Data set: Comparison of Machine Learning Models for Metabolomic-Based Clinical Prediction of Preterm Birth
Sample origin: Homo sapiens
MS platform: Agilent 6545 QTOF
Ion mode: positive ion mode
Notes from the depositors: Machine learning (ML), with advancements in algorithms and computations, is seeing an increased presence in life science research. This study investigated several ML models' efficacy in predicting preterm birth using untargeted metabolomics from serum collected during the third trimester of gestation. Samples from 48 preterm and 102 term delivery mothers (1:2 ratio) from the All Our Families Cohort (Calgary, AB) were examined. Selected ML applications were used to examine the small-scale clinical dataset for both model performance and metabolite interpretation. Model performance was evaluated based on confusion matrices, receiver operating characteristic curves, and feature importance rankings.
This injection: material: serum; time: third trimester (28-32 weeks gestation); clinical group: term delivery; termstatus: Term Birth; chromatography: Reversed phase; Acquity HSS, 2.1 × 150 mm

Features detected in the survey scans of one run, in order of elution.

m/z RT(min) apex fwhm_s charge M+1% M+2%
124.035 4.63 1.1e3 4 - - -
150.089 4.63 7.0e2 4 - - -
149.096 4.63 5.6e2 5 - - -
331.210 4.63 5.3e2 2 - - -
265.104 4.63 4.5e2 24 - - -
311.079 4.63 1.2e3 6 - - -
239.089 4.63 1.2e3 4 - - -
153.554 4.63 6.3e2 4 - - -
848.486 4.63 5.8e2 23 - - -
145.101 4.63 5.3e2 10 - - -
615.347 4.63 5.0e2 20 2 73 -
239.070 4.63 5.0e2 2 - - -
328.069 4.63 4.1e2 4 - - -
173.096 4.63 3.9e2 6 - - -
119.086 4.63 3.8e2 7 - - -
104.044 4.63 3.8e2 2 - - -
227.088 4.63 3.6e2 6 - - -
221.078 4.64 1.8e3 3 - - -
225.073 4.64 1.1e3 4 - - -
451.249 4.64 4.2e2 4 - - -
476.768 4.64 3.3e2 9 - - -
663.874 4.64 1.1e3 13 2 77 -
673.381 4.64 6.6e2 13 - - -
641.891 4.64 3.6e2 10 - - -
144.549 4.65 1.8e3 7 - - -
929.544 4.65 1.3e3 12 1 53 -
203.044 4.65 6.5e2 3 - - -
469.277 4.65 5.3e2 16 - - -
234.122 4.65 3.9e2 2 - - -
91.007 4.65 3.8e2 13 - - -
237.073 4.65 3.4e2 1 - - -
514.305 4.65 6.5e2 18 - - -
842.475 4.66 3.6e2 8 - - -
672.879 4.67 7.9e2 13 - - -
532.302 4.67 4.3e2 11 - - -
192.101 4.67 3.7e2 3 - - -
750.927 4.67 4.3e2 10 - - -
183.063 4.68 1.7e3 4 - - -
233.114 4.68 7.8e2 3 - - -
205.045 4.68 6.3e2 3 - - -
729.416 4.68 4.0e2 10 - - -
350.224 4.69 6.6e2 11 - - -
622.355 4.69 4.9e2 20 1 64 -
671.877 4.69 3.6e2 18 2 71 -
652.883 4.69 3.2e2 2 - - -
400.218 4.69 3.0e2 2 - - -
775.444 4.69 9.4e2 13 - - -
728.915 4.69 7.5e2 11 - - -
531.801 4.69 6.3e2 14 - - -
262.089 4.69 3.8e2 1 - - -
229.107 4.70 1.3e3 3 - - -
719.408 4.70 1.3e3 13 1 60 -
211.058 4.70 8.4e2 3 - - -
261.157 4.70 7.4e2 3 - - -
163.549 4.70 6.1e2 3 - - -
679.886 4.70 4.2e2 13 2 82 -
695.393 4.70 3.8e2 17 - - -
169.085 4.70 3.6e2 2 - - -
214.918 4.70 3.3e2 8 - - -
257.135 4.70 1.4e3 4 - - -
213.073 4.70 5.8e2 3 - - -
250.143 4.70 4.2e2 3 - - -
143.036 4.70 3.8e2 3 - - -
849.485 4.70 3.2e2 13 - - -
775.945 4.71 5.0e2 11 - - -
670.881 4.71 4.8e2 17 - - -
723.429 4.72 1.2e3 13 1 26 -
750.426 4.72 5.7e2 13 - - -
699.439 4.72 4.2e2 11 - - -
735.921 4.72 3.5e2 10 - - -
291.081 4.72 3.4e2 2 - - -
960.553 4.72 3.1e2 7 - - -
569.313 4.72 1.7e3 3 1 22 -
335.136 4.72 1.7e3 3 - - -
728.413 4.72 9.3e2 11 - - -
587.336 4.72 6.5e2 12 - - -
103.054 4.72 5.4e2 3 - - -
727.411 4.72 4.7e2 24 2 78 -
270.103 4.72 4.6e2 3 - - -
733.423 4.72 4.3e2 20 - - -
845.488 4.72 3.5e2 20 - - -
931.530 4.72 3.4e2 7 - - -
143.117 4.72 3.3e2 2 - - -
452.736 4.73 1.1e3 4 2 52 -
719.909 4.73 9.3e2 11 - - -
283.114 4.73 6.5e2 7 - - -
414.235 4.73 5.8e2 20 - - -
268.152 4.73 4.1e2 2 - - -
387.206 4.73 3.9e2 2 - - -
219.099 4.73 1.3e3 4 - - -
783.946 4.73 8.7e2 11 2 78 -
671.382 4.73 4.8e2 27 - - -
783.446 4.73 3.8e2 18 - - -
774.942 4.74 9.4e2 12 - - -
678.396 4.74 6.3e2 13 - - -
708.413 4.74 3.2e2 8 - - -
697.424 4.74 3.1e2 8 - - -
734.421 4.74 4.5e2 18 - - -
587.836 4.74 4.4e2 13 - - -
156.138 4.74 3.7e2 2 - - -
